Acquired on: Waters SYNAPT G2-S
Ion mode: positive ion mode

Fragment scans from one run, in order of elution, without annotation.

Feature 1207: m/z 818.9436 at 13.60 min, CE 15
818.9335 38
809.6473 20
789.1657 22
782.9177 16
777.4441 15
775.6190 19
769.5390 56
681.6392 14
679.8375 14
573.2623 100
523.6357 19
515.9907 15
442.8651 14
403.2046 15
391.1684 18
359.8676 14
326.7486 21
270.1693 13
251.8793 21
213.2397 17
137.0173 18
136.9580 14

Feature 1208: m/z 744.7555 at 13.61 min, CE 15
722.1539 56
707.6766 67
696.3596 92
687.8674 65
655.1072 100
636.6601 55
634.8784 69
621.5204 73
619.8612 63
574.6506 48
554.2864 48
529.4933 65
506.0598 68
486.8088 55
393.1895 41
332.0076 76
251.0791 77
249.8923 75
211.1462 43
207.0850 85
147.0480 55
146.1830 45

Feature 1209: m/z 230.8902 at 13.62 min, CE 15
226.7881 26
216.8831 13
206.8180 17
173.8865 11
168.9256 45
152.9151 15
152.9042 18
151.0088 25
150.9147 57
148.9066 17
148.8986 16
134.9035 16
134.8923 13
132.9044 100
132.0321 27
130.9485 12
105.9606 14

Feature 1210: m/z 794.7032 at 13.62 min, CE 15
792.0140 100
768.0024 25
760.6545 41
760.4977 27
737.1940 47
729.1340 32
673.6233 31
662.6807 25
659.7588 55
635.6573 26
616.1729 31
593.8796 31
561.3370 25
516.7844 43
477.4799 49
459.7181 45
453.1674 24
449.7588 28
400.0883 31
210.0598 31
167.0931 26
136.0788 31

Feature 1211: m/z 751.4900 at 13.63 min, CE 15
741.3177 77
734.6393 61
722.9162 79
701.3990 91
697.4839 88
690.8686 86
658.6639 39
636.6840 47
608.7688 37
585.7728 39
574.6138 40
564.7455 37
549.2712 53
522.7289 35
491.1414 46
489.1237 47
448.7231 100
426.9010 47
393.3943 65
242.7518 37
238.0510 53
130.1066 45

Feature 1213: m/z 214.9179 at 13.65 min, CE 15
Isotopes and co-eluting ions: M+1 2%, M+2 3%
185.8890 30
173.0082 20
168.9609 30
166.9242 28
152.0606 60
150.9271 21
144.0293 30
143.1521 24
142.0975 23
138.9627 18
137.9162 31
136.9343 31
136.9303 73
135.0405 38
134.9431 43
118.9205 100
117.0072 20
116.9344 23
115.9384 18
113.9144 29
109.9686 36
105.9726 22

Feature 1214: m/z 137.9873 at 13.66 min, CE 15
116.9268 62
114.9713 100
108.0408 32

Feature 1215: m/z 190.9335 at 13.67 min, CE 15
157.0298 87
141.9569 100
135.0437 73
132.9067 100
117.0688 66
108.9621 50
107.0531 45
107.0484 58

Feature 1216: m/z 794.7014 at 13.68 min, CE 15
791.8625 84
789.8080 49
786.9586 41
752.3138 31
738.4446 27
731.0908 27
722.4194 27
715.3992 65
691.6788 21
660.6949 18
649.6929 30
613.5959 34
609.6140 34
588.5373 47
515.6973 27
504.7987 22
402.6672 25
325.0493 20
248.8624 100
224.0254 19
155.0807 23
103.0539 31

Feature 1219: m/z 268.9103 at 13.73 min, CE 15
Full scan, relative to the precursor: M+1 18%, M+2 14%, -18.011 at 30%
266.7152 34
265.2763 34
210.9394 47
207.8969 37
201.8566 51
197.1331 75
193.9186 58
191.9290 77
190.8830 54
171.8583 49
169.8679 34
168.9125 52
166.9334 77
154.9321 78
153.8156 52
150.9111 73
149.9066 100
148.9213 95
132.0946 33
127.1075 46
126.0746 42
121.9254 37

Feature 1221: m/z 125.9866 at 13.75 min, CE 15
110.0337 100

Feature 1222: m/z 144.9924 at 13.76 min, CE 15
105.0067 71
103.9584 62
102.9549 100

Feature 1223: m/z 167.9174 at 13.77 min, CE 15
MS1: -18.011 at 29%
148.9655 22
130.9681 24
130.9633 37
128.0603 49
125.9735 29
123.9585 29
118.9292 45
113.9633 26
112.9570 100
108.9611 41

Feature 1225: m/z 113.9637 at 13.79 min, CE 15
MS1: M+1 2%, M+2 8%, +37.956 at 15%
109.9567 42
106.3425 100
101.2915 50

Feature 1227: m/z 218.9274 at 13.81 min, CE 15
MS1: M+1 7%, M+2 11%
201.0406 27
199.9983 32
199.8385 25
193.0851 30
161.0274 41
158.9293 46
151.9209 33
138.9643 100
136.9552 35
136.9318 52
136.0211 46
135.0723 33
133.9097 36
129.9068 36
128.9110 24
128.0616 54
121.0659 44
120.9535 70
118.9825 30
118.9224 37
118.9170 100
116.9298 33

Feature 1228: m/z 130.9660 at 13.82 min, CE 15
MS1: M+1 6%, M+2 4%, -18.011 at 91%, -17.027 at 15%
113.1493 100

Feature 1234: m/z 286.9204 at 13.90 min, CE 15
270.8503 14
263.9073 8
258.8311 7
229.8742 21
227.8846 52
226.9055 7
211.8610 7
210.8697 13
209.9383 9
209.8982 8
209.8744 100
207.8784 8
206.8678 9
204.9016 9
194.8881 17
192.9136 12
192.8731 7
168.9235 8
168.8733 7
165.8837 9
144.1000 9
132.9059 7

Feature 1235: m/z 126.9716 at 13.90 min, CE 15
123.2199 100

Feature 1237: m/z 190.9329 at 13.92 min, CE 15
169.1603 44
168.0617 46
165.9540 47
164.9870 33
156.9462 37
149.9094 44
149.1306 25
137.8261 41
136.9935 33
136.9397 25
135.0461 32
134.9400 27
132.8984 25
115.9542 29
112.9587 37
107.0481 100
105.0725 45

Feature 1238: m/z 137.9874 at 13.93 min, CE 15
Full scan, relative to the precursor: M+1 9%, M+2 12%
120.4166 100
100.9580 70

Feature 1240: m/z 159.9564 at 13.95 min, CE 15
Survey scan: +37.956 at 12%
138.0109 87
135.0913 61
123.8969 55
115.0555 100

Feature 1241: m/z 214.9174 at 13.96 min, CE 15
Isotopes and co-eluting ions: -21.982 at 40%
164.0814 75
149.9042 26
145.9463 29
144.8803 36
142.9309 59
142.0791 68
140.9336 27
133.9131 40
124.9655 38
116.9327 100
106.9545 48
100.9650 35

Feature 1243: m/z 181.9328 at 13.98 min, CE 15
169.9721 84
160.8250 26
160.1478 22
159.0299 100
149.9348 59
149.9016 23
143.9033 46
134.8923 32
119.8708 45
116.9313 65
114.8718 42
114.1081 23
113.0080 52
106.0882 35
101.9331 39

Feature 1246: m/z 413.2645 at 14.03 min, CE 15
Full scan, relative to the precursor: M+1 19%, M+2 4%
413.2672 33
355.8128 30
355.3162 30
353.9118 81
343.7826 32
339.8354 73
320.2834 75
319.7553 41
318.8142 30
311.8394 100
309.7974 36
286.9395 43
277.8356 33
264.7971 32
262.8044 47
260.8654 55
249.8354 48
248.8326 42
224.2757 32
220.0669 32
186.9218 38
156.8883 31

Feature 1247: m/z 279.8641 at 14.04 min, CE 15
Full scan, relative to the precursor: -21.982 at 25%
265.8020 49
264.8016 42
234.9504 29
222.9189 62
216.9397 44
214.8837 49
204.8328 93
201.0469 100
198.9305 34
188.9161 33
182.8776 32
180.9226 48
180.9181 45
177.0552 33
171.8577 31
170.9292 36
167.9176 29
156.8890 36
149.9077 28
134.9039 42
134.0928 78
131.8780 38

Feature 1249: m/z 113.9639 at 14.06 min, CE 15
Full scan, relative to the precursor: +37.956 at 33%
100.8811 100

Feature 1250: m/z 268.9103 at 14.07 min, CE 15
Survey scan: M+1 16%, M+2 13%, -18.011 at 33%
247.8139 14
214.8588 12
212.8727 19
210.8812 23
200.9238 13
199.8583 20
198.8559 17
194.8672 15
192.9109 27
192.8708 34
182.9390 11
175.9134 15
170.8832 10
167.9138 15
166.9322 27
166.0279 12
150.1077 10
149.9062 19
148.9243 27
133.9081 15
133.9020 14
132.9047 100

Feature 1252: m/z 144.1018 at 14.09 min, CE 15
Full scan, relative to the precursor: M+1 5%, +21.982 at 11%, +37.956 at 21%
144.1047 65
144.0993 57
128.0618 100

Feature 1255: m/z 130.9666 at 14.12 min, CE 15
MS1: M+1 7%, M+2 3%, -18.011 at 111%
124.8762 100
120.0458 60
111.0098 63
104.0495 50

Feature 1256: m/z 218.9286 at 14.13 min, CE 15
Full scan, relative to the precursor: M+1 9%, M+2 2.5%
217.0910 27
200.0285 88
187.0121 37
175.9385 32
172.8834 29
166.9467 32
162.9764 44
152.8635 22
151.9244 100
150.9148 20
149.9061 26
144.9684 24
140.9612 40
136.9296 28
133.9083 32
132.9047 20
120.9548 19
118.9225 45
118.9182 55
115.0532 22
113.9560 18
111.8929 20

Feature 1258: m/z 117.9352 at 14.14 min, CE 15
115.0571 100

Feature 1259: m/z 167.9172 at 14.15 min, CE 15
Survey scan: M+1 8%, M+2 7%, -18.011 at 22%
149.9043 19
129.0119 29
123.9590 57
112.9566 100

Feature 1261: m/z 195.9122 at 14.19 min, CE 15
178.8229 26
170.0633 28
168.8837 40
152.0966 35
149.1147 26
142.1269 60
140.9501 100
139.8452 25
138.9679 37
138.9601 32
138.9253 28
136.9297 31
133.9498 33
125.0268 49
118.9192 39
117.9326 26
117.0155 32
116.0153 32
100.1114 30

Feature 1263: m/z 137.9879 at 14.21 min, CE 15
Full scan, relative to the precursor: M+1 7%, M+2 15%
128.2338 100

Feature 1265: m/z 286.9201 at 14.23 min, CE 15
277.0755 8
269.9947 8
245.8996 16
233.8548 13
230.8786 19
229.8867 18
229.8745 15
227.8878 25
224.8745 12
212.8684 12
211.8713 13
210.8796 27
210.8712 26
210.8225 8
209.8772 82
209.8708 100
192.8707 17
181.8885 12
168.9175 14
129.9015 8
126.9485 10
112.8998 14

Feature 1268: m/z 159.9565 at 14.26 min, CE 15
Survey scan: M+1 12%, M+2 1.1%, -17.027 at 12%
117.0726 100

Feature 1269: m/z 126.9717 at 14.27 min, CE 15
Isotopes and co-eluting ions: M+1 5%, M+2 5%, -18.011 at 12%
127.0709 100

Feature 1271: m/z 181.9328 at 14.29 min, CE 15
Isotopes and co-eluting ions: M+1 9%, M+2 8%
151.4268 100
140.9017 100
140.0697 90
124.9324 81
118.4752 86

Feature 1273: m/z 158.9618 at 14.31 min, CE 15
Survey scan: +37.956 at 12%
148.1781 18
145.0858 30
141.8845 100
133.0649 15
130.0231 55
121.1019 25
120.8637 33
116.0383 24
105.8956 21
103.0103 21

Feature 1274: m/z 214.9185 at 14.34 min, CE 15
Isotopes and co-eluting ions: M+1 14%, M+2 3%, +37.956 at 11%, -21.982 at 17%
210.8892 53
203.9059 53
190.9008 61
180.9855 55
171.0365 72
165.0659 72
159.0979 86
157.9884 42
150.9066 47
144.8670 42
136.9323 100
132.9046 42
130.9545 50
124.9164 56
118.9210 53
106.9540 55
105.0029 45

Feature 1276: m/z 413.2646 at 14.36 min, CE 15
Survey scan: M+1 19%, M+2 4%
357.8366 25
352.8802 25
347.8648 46
339.8360 100
339.8288 32
339.8124 34
333.0234 47
320.8766 37
311.8378 70
311.8216 30
311.8124 34
309.7984 27
287.8522 33
279.9461 41
271.1993 29
269.8510 39
266.8011 26
250.8311 34
249.8395 42
242.8671 30
240.8754 31
205.8386 25

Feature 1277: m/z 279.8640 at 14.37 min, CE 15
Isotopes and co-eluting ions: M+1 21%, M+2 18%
264.8819 57
250.9682 33
241.0783 41
227.8920 32
201.0492 100
199.8568 46
196.8609 36
191.0764 30
182.9148 51
180.9207 30
168.9153 30
157.8985 60
156.8897 24
150.9154 26
149.9326 33
143.0841 38
134.1005 26
133.9022 59
132.9037 39
129.9677 24
120.9551 23
113.9072 26

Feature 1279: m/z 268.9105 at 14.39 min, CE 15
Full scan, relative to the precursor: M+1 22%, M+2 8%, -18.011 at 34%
254.0923 64
253.8919 30
249.2830 47
247.9018 42
223.9227 33
212.8701 36
210.8806 41
209.7800 28
198.9276 50
186.9524 28
181.8522 24
174.8839 38
172.1116 31
167.9175 72
166.9329 43
155.9734 46
150.9153 35
149.9085 52
148.9227 30
132.9060 100
132.9016 83
106.1382 39

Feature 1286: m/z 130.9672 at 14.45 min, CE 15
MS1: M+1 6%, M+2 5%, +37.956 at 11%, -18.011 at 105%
128.7989 100
113.9648 100

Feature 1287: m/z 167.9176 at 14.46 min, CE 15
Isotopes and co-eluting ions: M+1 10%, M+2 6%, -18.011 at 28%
153.0179 38
134.7546 100
127.6825 77

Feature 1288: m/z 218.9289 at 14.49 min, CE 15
205.0757 9
203.8288 9
197.9978 10
191.9422 13
175.1115 13
167.9167 13
160.9693 12
159.9592 14
151.9240 40
150.9820 21
145.9500 13
138.9621 12
136.9315 100
133.9121 10
131.9611 10
131.9329 14
121.9709 20
120.9551 22
120.9489 12
118.9213 29
116.9494 29
112.9971 12

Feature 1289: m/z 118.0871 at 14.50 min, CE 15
102.0113 100

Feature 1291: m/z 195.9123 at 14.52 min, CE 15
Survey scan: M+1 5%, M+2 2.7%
192.8835 44
179.0270 24
174.9850 30
159.9601 19
143.8696 27
142.9585 53
140.9604 42
139.9487 28
138.9602 23
137.9790 36
136.9297 44
132.9062 42
124.8754 24
120.9539 100
118.9222 55
116.9610 24
114.0685 33
113.9647 28
113.0486 24
105.0925 19

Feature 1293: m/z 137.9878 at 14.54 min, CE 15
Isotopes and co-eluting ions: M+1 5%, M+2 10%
122.0366 78
111.0429 100

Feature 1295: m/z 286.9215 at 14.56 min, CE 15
251.8674 3
250.8974 11
249.8320 4
230.8798 5
229.8792 5
228.1086 4
227.8836 20
212.1993 3
211.8837 4
210.8739 9
209.8736 100
202.1897 3
192.8698 4
189.8683 4
188.8584 4
171.8584 6
159.0502 4
150.9191 6
149.9111 5
132.9045 6
111.8933 6

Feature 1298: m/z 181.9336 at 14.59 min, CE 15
158.0670 91
143.9558 72
142.3739 81
130.4521 100
106.8045 59
100.3672 72

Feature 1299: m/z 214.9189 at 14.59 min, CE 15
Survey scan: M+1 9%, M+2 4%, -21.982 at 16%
199.0966 29
180.9852 100
171.0859 75
152.9114 65
149.9073 54
141.9569 51
138.9649 29
136.9346 47
136.9300 26
135.8705 66
134.9401 42
133.9100 23
131.9304 40
118.9204 22
112.9241 22
101.9385 26

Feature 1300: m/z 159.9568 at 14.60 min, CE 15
117.9359 100
114.6015 60

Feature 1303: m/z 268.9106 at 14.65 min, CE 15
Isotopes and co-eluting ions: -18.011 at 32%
261.3235 25
231.8505 11
227.9290 14
221.1529 18
212.9539 14
212.8737 34
210.8808 100
197.8772 19
195.8411 11
188.0016 14
184.9481 11
180.9176 17
169.0971 17
166.9339 27
164.9265 21
150.9147 38
148.9222 19
141.1565 29
133.9045 12
132.9030 40
119.9906 12
100.8556 18

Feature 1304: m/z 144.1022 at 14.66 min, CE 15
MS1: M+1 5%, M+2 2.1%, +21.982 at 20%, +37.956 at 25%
144.1003 100
125.9609 38
113.0717 35
103.1172 18

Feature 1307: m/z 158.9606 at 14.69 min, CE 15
115.0522 100

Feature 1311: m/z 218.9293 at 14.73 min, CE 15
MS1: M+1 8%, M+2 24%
187.1286 55
182.9998 21
178.8972 21
176.9767 23
163.8981 58
154.9412 64
153.9113 51
151.9246 87
150.9168 22
148.9386 29
142.9246 19
136.9323 60
136.9246 19
133.9099 35
132.9213 29
118.9214 100
115.9676 26
112.9552 47

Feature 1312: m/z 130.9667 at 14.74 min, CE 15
106.8396 100

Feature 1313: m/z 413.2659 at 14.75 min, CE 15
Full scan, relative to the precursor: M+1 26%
413.2660 67
390.7526 30
372.8189 27
347.8539 42
342.7894 100
312.7920 40
311.8389 82
300.7993 76
293.8221 42
288.8540 35
285.7982 36
283.8417 37
278.8027 33
270.7925 26
266.8116 30
249.8374 35
248.8260 28
234.8702 35
233.8645 33
204.0456 29
189.0557 28
171.8624 28

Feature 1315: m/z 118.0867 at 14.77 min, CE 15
118.0878 20
114.3386 32
110.3812 100
108.2438 47
105.9247 22
103.0695 19

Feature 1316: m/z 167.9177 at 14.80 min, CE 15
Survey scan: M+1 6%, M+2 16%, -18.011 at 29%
160.8936 78
131.9679 87
129.0158 61
116.9291 100
109.9588 70
101.0196 100

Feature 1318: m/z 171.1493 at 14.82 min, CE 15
144.0797 83
132.1777 100
118.9217 78
112.9546 83

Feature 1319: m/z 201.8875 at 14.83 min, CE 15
149.9097 58
145.9160 68
143.9550 97
123.9898 61
119.0873 77
115.9232 55
114.9584 100
